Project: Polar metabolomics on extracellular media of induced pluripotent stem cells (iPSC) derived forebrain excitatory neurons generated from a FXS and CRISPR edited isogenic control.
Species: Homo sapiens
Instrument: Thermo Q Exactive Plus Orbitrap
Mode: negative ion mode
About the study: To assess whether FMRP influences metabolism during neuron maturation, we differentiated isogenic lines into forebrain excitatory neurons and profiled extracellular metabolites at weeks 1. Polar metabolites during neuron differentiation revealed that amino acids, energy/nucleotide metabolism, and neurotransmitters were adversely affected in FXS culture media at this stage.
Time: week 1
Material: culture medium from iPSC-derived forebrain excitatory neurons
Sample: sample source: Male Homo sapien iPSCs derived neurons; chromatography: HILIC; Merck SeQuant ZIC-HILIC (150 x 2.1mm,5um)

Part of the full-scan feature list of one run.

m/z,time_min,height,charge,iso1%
163.112,3.84,5.8e4,-,-
94.037,3.84,5.3e4,-,-
230.041,3.84,4.3e4,-,-
220.101,3.84,3.4e4,-,-
190.048,3.84,3.2e4,-,-
345.126,3.84,1.7e5,1,15
166.050,3.86,1.7e5,-,-
107.037,3.86,1.3e5,-,-
138.055,3.86,1.2e5,-,-
344.130,3.86,4.5e4,-,-
117.020,3.89,2.6e5,-,-
162.078,3.89,2.3e5,-,-
159.030,3.89,2.2e5,-,-
188.057,3.89,2.0e5,-,-
199.062,3.89,1.7e5,-,-
148.062,3.89,1.7e5,-,-
241.084,3.89,1.6e5,-,-
213.078,3.89,1.4e5,-,-
172.051,3.89,1.3e5,-,-
201.089,3.89,1.3e5,-,-
146.046,3.89,1.2e5,-,-
218.068,3.89,1.2e5,-,-
119.043,3.89,1.1e5,-,-
123.066,3.89,9.1e4,-,-
165.041,3.89,9.1e4,-,-
174.041,3.89,8.7e4,-,-
190.061,3.89,8.6e4,-,-
230.068,3.89,8.5e4,-,-
178.073,3.89,8.2e4,-,-
215.068,3.89,7.6e4,-,-
199.081,3.89,7.5e4,-,-
207.088,3.89,7.1e4,-,-
256.095,3.89,6.7e4,-,-
199.098,3.89,6.7e4,-,-
164.057,3.89,6.3e4,-,-
263.105,3.89,6.2e4,-,-
208.062,3.89,6.0e4,-,-
258.100,3.89,5.6e4,-,-
204.052,3.89,5.5e4,-,-
93.027,3.89,5.5e4,-,-
